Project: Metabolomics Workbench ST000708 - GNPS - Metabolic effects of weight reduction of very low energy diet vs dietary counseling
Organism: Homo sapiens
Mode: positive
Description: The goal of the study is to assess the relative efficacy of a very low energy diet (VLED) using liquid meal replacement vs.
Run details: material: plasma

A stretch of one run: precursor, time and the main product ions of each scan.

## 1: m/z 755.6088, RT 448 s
(308.3008, 4) (363.2890, 88) (364.2919, 100) (391.3199, 4) (392.2916, 55) (393.2951, 47) (486.3002, 5) (487.3018, 8) (614.5583, 53) (737.5698, 10)

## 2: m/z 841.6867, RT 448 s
(184.0731, 10) (363.2866, 26) (392.2874, 16) (486.2888, 6) (613.5583, 14) (656.5627, 7) (754.5764, 100) (781.4969, 7) (781.5466, 6) (841.6930, 34)

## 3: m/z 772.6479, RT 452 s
(184.0729, 100) (631.5627, 84)

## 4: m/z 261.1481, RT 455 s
(98.9754, 100) (99.9767, 24) (139.9995, 44) (140.0404, 9) (140.9631, 7) (141.0022, 26) (141.0348, 6) (141.0447, 7) (142.0679, 6) (158.9968, 26) (159.0345, 35) (159.9714, 9) (159.9971, 29) (160.0150, 8) (160.0331, 7) (167.1094, 8) (200.0581, 16) (201.0600, 6)

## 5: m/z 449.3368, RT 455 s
(59.0627, 59) (350.3397, 5) (449.3363, 100)

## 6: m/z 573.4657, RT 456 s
(59.0634, 47) (299.2613, 20) (300.2693, 12) (313.2835, 10) (314.2825, 7) (328.2878, 16) (538.4896, 100) (556.4072, 5) (556.4315, 11)

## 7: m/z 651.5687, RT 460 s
(59.0603, 16) (59.0688, 3) (564.4091, 11) (651.5619, 100)

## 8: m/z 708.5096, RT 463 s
(439.1960, 5) (495.2492, 5) (495.2693, 7) (551.3240, 17) (607.3928, 24) (648.5115, 3) (663.4515, 56) (667.2410, 3) (691.4629, 3) (708.5050, 100)

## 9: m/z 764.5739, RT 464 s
(102.1287, 13) (184.0703, 1) (579.5322, 11) (663.4342, 1) (663.4555, 1) (705.4899, 1) (764.5665, 100)

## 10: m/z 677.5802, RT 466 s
(59.0635, 38) (579.5269, 61) (617.1869, 100)

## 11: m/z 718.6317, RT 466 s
(83.0870, 2) (100.1121, 14) (184.0816, 1) (313.2726, 1) (319.1919, 4) (320.2034, 2) (327.2828, 2) (577.5290, 3) (603.5307, 28) (611.2508, 6) (658.4824, 4) (718.6282, 100)

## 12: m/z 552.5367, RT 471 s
(264.2679, 100) (282.2811, 23) (534.5272, 44)

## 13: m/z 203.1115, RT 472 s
(60.0487, 9) (82.9988, 100) (101.0081, 97) (101.9499, 5) (101.9723, 12) (102.0907, 18) (102.1085, 9) (143.0177, 6) (143.0574, 85) (161.0852, 11) (161.0915, 18) (167.0683, 15) (203.1132, 21)

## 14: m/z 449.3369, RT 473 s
(59.0626, 63) (420.3282, 3) (449.3360, 100)

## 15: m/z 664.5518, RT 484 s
(203.1061, 14) (287.2381, 10) (288.2426, 13) (289.2409, 11) (341.3050, 52) (342.3083, 100) (343.3104, 67) (362.2767, 19) (363.2786, 15) (365.2738, 24) (367.2819, 13) (473.4034, 13) (496.2671, 15) (529.4621, 39) (552.3336, 17) (608.4007, 17) (629.5392, 85) (647.5528, 87)

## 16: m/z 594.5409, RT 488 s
(240.2669, 8) (313.2755, 11) (337.2729, 100) (517.4351, 6) (517.4651, 16) (559.5507, 7) (577.4871, 13) (577.5156, 12) (577.5498, 18) (594.5393, 12)

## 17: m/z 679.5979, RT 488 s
(59.0633, 19) (88.1158, 1) (341.3147, 2) (379.2845, 3) (380.2801, 3) (381.2870, 4) (381.3033, 6) (382.3037, 17) (407.3183, 5) (489.3792, 3) (490.4008, 8) (546.4604, 7) (574.5016, 14) (679.5899, 100)

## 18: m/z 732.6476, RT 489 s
(88.1160, 100) (184.0756, 10) (313.2642, 53) (341.2978, 41) (633.1924, 19) (730.2596, 80)

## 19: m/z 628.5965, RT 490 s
(250.2544, 2) (262.2528, 17) (264.2707, 22) (264.2937, 1) (280.2711, 2) (282.2863, 3) (313.2715, 2) (327.2857, 1) (328.2921, 2) (340.2970, 1) (342.3165, 2) (593.5193, 2) (593.5501, 1) (593.5636, 2) (598.5830, 2) (610.5662, 1) (610.5878, 8) (628.6035, 100)

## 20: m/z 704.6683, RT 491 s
(59.0605, 8) (59.0723, 2) (264.2616, 1) (628.5902, 5) (644.4753, 2) (704.6625, 100)

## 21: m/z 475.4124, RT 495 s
(107.0509, 31) (149.0596, 68) (163.1101, 12) (167.0703, 25) (167.0944, 8) (223.1380, 5) (307.1073, 9) (363.1686, 23) (419.3495, 100) (419.3727, 4) (419.3915, 4) (475.4182, 67)

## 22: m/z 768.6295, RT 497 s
(184.0750, 10) (341.2986, 4) (341.3214, 4) (467.3630, 3) (469.3551, 12) (495.3722, 17) (497.3639, 6) (497.3907, 9) (549.4628, 7) (549.4904, 14) (551.5140, 5) (579.5375, 11) (627.5333, 78) (653.5691, 3) (768.6301, 100)

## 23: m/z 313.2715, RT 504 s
(57.0732, 3) (91.0551, 58) (149.0228, 71) (205.0853, 19) (239.0683, 4) (257.2492, 4) (313.2738, 100)

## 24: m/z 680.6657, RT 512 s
(263.2370, 5) (381.3007, 29) (383.3146, 49) (407.3155, 74) (409.3322, 38) (435.3457, 5) (547.4769, 6) (551.3266, 5) (575.5014, 100) (607.3947, 6) (663.4489, 21) (680.6665, 7)

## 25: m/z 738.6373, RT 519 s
(88.1139, 13) (619.5049, 100) (703.5742, 6) (738.6371, 97)

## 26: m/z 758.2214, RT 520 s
(147.0657, 2) (184.0722, 1) (207.0316, 2) (221.0839, 3) (266.9981, 1) (281.0506, 16) (295.1027, 1) (326.9645, 1) (341.0170, 7) (355.0704, 5) (415.0369, 5) (429.0887, 8) (503.1059, 12) (758.2200, 100)

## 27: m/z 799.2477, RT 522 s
(59.0618, 6) (59.0725, 2) (149.0258, 4) (167.0327, 2) (219.1738, 3) (280.1733, 1) (391.2770, 12) (392.2901, 15) (498.3989, 4) (499.3967, 2) (526.3998, 1) (652.1497, 2) (659.6404, 2) (739.0725, 1) (739.4524, 1) (739.4831, 2) (739.5445, 2) (799.2459, 100)

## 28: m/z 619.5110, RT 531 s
(241.0835, 1) (243.1024, 1) (297.1479, 13) (299.1620, 1) (353.2112, 2) (395.2567, 1) (413.3389, 1) (507.3816, 3) (535.4244, 1) (562.4421, 1) (563.4440, 17) (619.5079, 100)

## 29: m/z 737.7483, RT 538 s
(88.1130, 23) (179.0000, 1) (264.2683, 3) (431.2799, 1) (432.2836, 2) (579.5354, 1) (632.6331, 18) (650.6436, 7) (684.5574, 1) (702.5762, 7) (737.7480, 100)

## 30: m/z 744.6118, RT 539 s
(184.0727, 5) (272.9231, 19) (471.3474, 9) (501.3988, 5) (521.4547, 40) (591.1825, 10) (599.5021, 100) (600.5046, 15) (603.5318, 6) (609.1923, 10) (627.2009, 4) (744.6063, 79)

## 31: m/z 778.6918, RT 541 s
(88.1136, 4) (193.0165, 4) (221.0471, 21) (461.2938, 6) (473.3295, 30) (575.5075, 7) (725.6127, 11) (743.6210, 100) (761.6318, 12)

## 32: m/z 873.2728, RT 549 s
(59.0619, 56) (59.0679, 22) (88.1104, 13) (314.2789, 25) (599.4695, 100)

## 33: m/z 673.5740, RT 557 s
(358.3376, 15) (638.6130, 100) (640.6295, 5)

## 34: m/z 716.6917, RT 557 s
(59.0627, 20) (716.6891, 100)

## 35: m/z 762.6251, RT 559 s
(463.3768, 18) (465.3917, 57) (491.4083, 52) (517.4241, 5) (519.4386, 32) (545.4513, 33) (547.4722, 14) (573.4847, 38) (575.5045, 12) (601.5173, 9) (680.6188, 100) (702.5975, 6) (745.6340, 10)

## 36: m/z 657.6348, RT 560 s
(309.0476, 6) (310.0490, 8) (359.3482, 6) (384.3145, 5) (411.3454, 4) (439.3773, 7) (440.3765, 14) (496.4597, 4) (592.3792, 17) (639.6221, 100)

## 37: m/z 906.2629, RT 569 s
(147.0656, 1) (207.0302, 1) (221.0833, 4) (266.9978, 1) (281.0492, 4) (295.1007, 1) (341.0156, 6) (355.0693, 12) (400.9864, 1) (415.0316, 1) (429.0874, 18) (503.1058, 3) (651.1192, 1) (889.2445, 1) (903.3518, 1) (906.2587, 100)

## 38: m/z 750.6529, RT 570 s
(88.1123, 4) (451.3790, 6) (453.3925, 14) (477.3915, 22) (479.4098, 5) (491.4121, 5) (493.4312, 3) (507.4429, 4) (521.4572, 7) (533.4650, 3) (535.4573, 3) (535.4773, 3) (549.4820, 8) (563.4991, 5) (575.5035, 12) (575.5322, 4) (577.5116, 4) (750.6588, 100)

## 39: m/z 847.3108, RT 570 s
(207.0275, 16) (207.0557, 8) (208.0307, 16) (221.0846, 100) (222.0872, 55) (281.0512, 28) (282.0544, 23) (295.1027, 60) (296.1053, 27) (369.1077, 22) (369.1303, 53) (370.1168, 64) (565.4894, 13) (573.4786, 7) (576.5145, 13) (689.5481, 7) (717.5308, 7) (830.2781, 43)

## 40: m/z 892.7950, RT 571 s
(575.3835, 2) (575.5006, 38) (576.5004, 2) (577.5185, 25) (579.5217, 2) (592.4877, 2) (593.5077, 5) (601.5178, 20) (603.5341, 45) (618.5145, 3) (619.5256, 11) (827.6406, 3) (827.6628, 2) (839.7472, 3) (857.6849, 3) (857.7520, 37) (875.7628, 11) (892.7886, 100)

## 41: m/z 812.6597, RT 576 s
(197.0803, 30) (263.1221, 8) (515.4243, 7) (521.4591, 11) (525.3765, 7) (539.4353, 7) (551.4990, 100) (575.4847, 14) (579.5223, 13) (579.5620, 10) (580.5131, 7) (589.5095, 17) (627.5482, 24) (743.6019, 8) (743.6369, 6) (777.6193, 8) (795.5828, 8) (795.6310, 25)

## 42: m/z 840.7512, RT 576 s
(337.2740, 8) (493.4234, 16) (517.4222, 7) (519.4424, 26) (541.4232, 11) (543.4400, 58) (545.4523, 98) (547.4695, 25) (569.4566, 25) (571.4761, 12) (573.4847, 10) (595.4689, 37) (597.4868, 40) (599.5010, 57) (601.5156, 8) (623.5016, 14) (805.6757, 12) (823.6784, 100)

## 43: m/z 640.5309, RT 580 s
(199.0742, 27) (241.0838, 56) (255.1399, 13) (297.1469, 57) (353.2114, 47) (511.3787, 24) (567.4388, 51) (623.4973, 100) (640.5284, 44)

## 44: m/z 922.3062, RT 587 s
(100.1130, 2) (221.0821, 9) (221.1073, 2) (222.0828, 5) (281.0512, 5) (295.1022, 8) (296.1059, 3) (577.5205, 9) (603.5201, 3) (604.5469, 2) (604.5590, 4) (606.5752, 2) (887.7803, 3) (887.7991, 5) (905.2774, 6) (905.7277, 7) (905.8175, 7) (922.3077, 100)

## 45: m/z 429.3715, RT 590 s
(81.0678, 2) (88.1181, 5) (161.1180, 1) (163.1080, 13) (165.0894, 12) (165.0966, 11) (175.1120, 3) (205.1246, 7) (233.1601, 4) (388.2291, 4) (429.3747, 100)

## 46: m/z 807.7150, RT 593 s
(59.0629, 6) (507.4355, 3) (509.4500, 2) (536.4797, 2) (547.4674, 2) (548.4652, 1) (575.5187, 1) (576.5113, 2) (577.4951, 3) (577.5294, 1) (578.5290, 3) (601.5209, 1) (606.5369, 1) (772.6770, 2) (790.7067, 3) (797.6304, 2) (797.6675, 14) (807.7145, 100)

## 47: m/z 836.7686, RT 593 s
(88.1126, 17) (313.2695, 1) (523.4772, 2) (535.4221, 1) (549.4848, 5) (551.5058, 8) (577.5165, 19) (579.5152, 2) (579.5483, 2) (605.5519, 7) (819.7256, 2) (833.9905, 1) (834.0313, 1) (836.7595, 100)

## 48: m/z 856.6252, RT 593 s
(557.4563, 12) (559.4694, 100) (561.4833, 51) (561.5072, 10) (571.4740, 24) (573.4774, 12) (585.4861, 27) (597.4857, 33) (599.4980, 25) (601.4941, 7) (601.5224, 17) (771.6379, 13) (771.6730, 9) (791.5511, 7) (798.6568, 22) (821.7006, 5) (839.7123, 50) (856.6277, 40)

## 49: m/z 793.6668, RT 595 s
(493.4247, 18) (494.4283, 29) (495.4397, 47) (496.4432, 75) (519.4402, 54) (520.4429, 100) (521.4560, 15) (522.4579, 28) (547.4706, 17) (548.4740, 41) (549.4866, 9) (550.4891, 20) (575.5012, 37) (576.5054, 97) (577.5190, 11) (578.5203, 32) (604.5356, 13) (776.6802, 7)

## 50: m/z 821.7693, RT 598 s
(520.4442, 27) (521.4465, 62) (522.4567, 91) (523.4627, 100) (524.4645, 83) (546.4592, 35) (547.4598, 78) (548.4665, 80) (549.4791, 38) (550.4810, 36) (574.4880, 20) (575.4929, 46) (576.4969, 67) (577.5090, 38) (578.5098, 39) (603.5259, 36) (604.5277, 43) (804.7030, 46)

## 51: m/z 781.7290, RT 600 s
(197.0797, 39) (481.4260, 24) (482.4299, 36) (494.4265, 14) (496.4466, 17) (507.4408, 41) (508.4392, 100) (509.4556, 13) (510.4606, 42) (521.4559, 25) (522.4568, 52) (524.4742, 13) (535.4711, 19) (536.4730, 47) (538.4825, 26) (563.5065, 18) (564.5064, 48) (578.5214, 25)

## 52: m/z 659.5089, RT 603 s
(181.0861, 3) (197.0808, 26) (223.1008, 4) (627.4757, 11) (659.5051, 100)

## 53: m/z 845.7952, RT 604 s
(545.4551, 24) (546.4567, 50) (547.4695, 34) (548.4752, 61) (549.4858, 49) (550.4905, 100) (571.4704, 48) (572.4748, 92) (573.4871, 35) (574.4913, 68) (575.5013, 18) (576.5042, 39) (599.4992, 18) (600.5060, 46) (602.5226, 29) (604.5368, 18) (810.7027, 18) (828.7142, 95)

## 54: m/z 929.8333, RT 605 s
(88.1132, 8) (89.1161, 1) (102.1268, 10) (569.4675, 3) (594.2481, 3) (618.5486, 1) (658.4959, 3) (742.6209, 4) (743.6127, 2) (771.5975, 9) (787.6002, 4) (848.5502, 4) (864.5920, 2) (894.6457, 3) (912.6810, 2) (912.7279, 3) (926.7478, 7) (929.8318, 100)

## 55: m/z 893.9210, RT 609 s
(88.1135, 100) (89.1151, 44) (116.1449, 5) (323.0958, 6) (324.1022, 16) (576.3766, 12) (577.5023, 6) (580.5615, 8) (811.6641, 9) (825.6872, 63) (827.7144, 5) (828.6657, 50) (834.7604, 7) (858.6687, 5) (858.7294, 31) (876.7457, 29) (890.7197, 7) (890.9294, 10)

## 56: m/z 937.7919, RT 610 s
(59.0642, 3) (575.5000, 11) (576.5040, 9) (576.5479, 2) (624.5266, 2) (639.5073, 2) (640.5259, 4) (664.5178, 2) (852.7168, 40) (855.7173, 3) (877.6516, 5) (888.7446, 4) (920.6580, 2) (937.7927, 100)

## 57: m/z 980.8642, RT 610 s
(60.0846, 1) (100.1073, 2) (102.1278, 16) (655.4689, 1) (655.5040, 8) (675.5219, 1) (927.7961, 5) (927.8324, 2) (963.6808, 2) (963.7227, 25) (980.8602, 100)

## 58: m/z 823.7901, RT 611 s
(522.4556, 23) (523.4613, 48) (524.4723, 65) (525.4769, 69) (526.4800, 49) (547.4714, 10) (548.4749, 51) (549.4779, 100) (550.4815, 95) (551.4918, 34) (552.4952, 31) (576.5048, 35) (577.5086, 70) (578.5116, 76) (579.5226, 14) (580.5255, 14) (605.5379, 10) (606.5407, 10)

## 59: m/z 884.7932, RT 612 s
(261.2207, 4) (537.4857, 4) (561.4823, 8) (563.5005, 5) (575.5014, 14) (580.8262, 6) (585.4855, 39) (587.5021, 100) (589.5169, 54) (597.4864, 24) (599.5018, 64) (601.5189, 14) (603.5347, 4) (611.4989, 9) (613.5164, 5) (625.5144, 12) (849.7294, 9) (867.7396, 73)

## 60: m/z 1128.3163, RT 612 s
(207.0290, 1) (221.0849, 3) (281.0502, 4) (295.1015, 1) (341.0212, 2) (355.0701, 11) (369.1227, 1) (415.0409, 1) (429.0880, 11) (503.1125, 2) (577.1329, 1) (1111.2816, 4) (1128.3121, 100)

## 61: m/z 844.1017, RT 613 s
(545.4492, 9) (549.4707, 17) (551.5214, 29) (571.4451, 19) (571.4670, 10) (573.4899, 29) (575.4909, 39) (577.5294, 100) (827.7113, 35)

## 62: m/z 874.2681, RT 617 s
(573.4860, 16) (574.4905, 37) (575.4991, 60) (576.5050, 100) (577.5099, 60) (578.5204, 28) (579.5245, 14) (599.5021, 30) (600.5052, 81) (601.5099, 50) (602.5208, 15) (603.5238, 9) (839.7380, 6) (856.7450, 29) (857.7480, 43)

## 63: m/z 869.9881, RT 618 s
(88.1120, 100) (89.1169, 24) (323.2831, 15) (851.7560, 37)

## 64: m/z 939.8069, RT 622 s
(59.0631, 2) (159.1157, 1) (295.2432, 2) (577.5253, 9) (578.5216, 18) (639.5168, 2) (640.5358, 3) (666.5472, 5) (838.7513, 2) (854.7310, 20) (854.7866, 2) (857.7128, 2) (879.6579, 2) (890.7687, 1) (903.6733, 2) (922.7607, 1) (922.8063, 3) (939.8146, 100)

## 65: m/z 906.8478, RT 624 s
(60.0834, 1) (88.1136, 4) (102.1279, 30) (559.5053, 7) (609.5284, 2) (611.5319, 2) (611.5562, 2) (622.5026, 2) (624.4969, 4) (647.4985, 2) (648.4984, 6) (649.5042, 6) (649.5232, 3) (871.7533, 2) (889.7827, 3) (906.8389, 100)

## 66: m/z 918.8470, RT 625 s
(88.1129, 41) (613.8893, 15) (614.8944, 13) (918.8447, 100)

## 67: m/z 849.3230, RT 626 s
(547.4703, 5) (548.4726, 6) (549.4862, 30) (550.4890, 36) (551.5012, 45) (552.5042, 52) (575.5009, 86) (576.5044, 100) (577.5164, 18) (578.5190, 26) (603.5330, 6) (604.5355, 11) (832.7411, 5)

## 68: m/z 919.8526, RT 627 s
(88.1129, 6) (613.8890, 50) (614.8926, 100) (615.8959, 43) (919.8483, 37)

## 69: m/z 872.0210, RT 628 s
(573.4926, 81) (589.4836, 11) (598.4944, 55) (600.5091, 44) (601.5244, 100) (857.7533, 13)

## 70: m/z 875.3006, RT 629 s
(263.2371, 5) (573.4867, 8) (574.4882, 8) (575.5018, 99) (576.5055, 80) (577.5164, 92) (578.5204, 74) (601.5176, 100) (602.5214, 85) (603.5332, 10) (604.5364, 10) (840.7493, 5) (857.7576, 9) (858.7622, 26) (872.9872, 5)

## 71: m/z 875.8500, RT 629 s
(263.2361, 7) (313.2730, 4) (552.5058, 6) (573.4860, 8) (574.4897, 16) (575.5003, 69) (576.5034, 93) (577.5152, 64) (578.5183, 89) (579.5315, 4) (580.5346, 7) (601.5159, 67) (602.5195, 100) (603.5331, 10) (604.5341, 21) (840.7489, 9) (858.7598, 46) (872.9925, 6)

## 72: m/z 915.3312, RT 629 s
(609.8643, 4) (610.8713, 44) (611.8780, 47) (612.8845, 30) (613.8914, 12) (915.3317, 100)

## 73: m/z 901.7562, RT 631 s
(263.2368, 5) (339.2890, 4) (576.5057, 7) (577.5187, 14) (578.5214, 25) (599.5025, 30) (600.5063, 52) (601.5175, 71) (602.5206, 100) (603.5333, 59) (604.5363, 84) (605.5508, 9) (606.5525, 17) (627.5336, 14) (628.5371, 30) (866.7668, 13) (884.7764, 76) (898.9272, 6)

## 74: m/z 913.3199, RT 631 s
(566.5218, 2) (591.5211, 2) (591.5375, 1) (592.5422, 5) (607.8489, 2) (608.8591, 22) (609.8652, 24) (610.8723, 18) (611.8785, 11) (612.8660, 2) (612.8931, 6) (613.8804, 3) (625.5179, 2) (626.5179, 2) (627.5303, 2) (896.7642, 1) (905.7570, 8) (913.3186, 100)
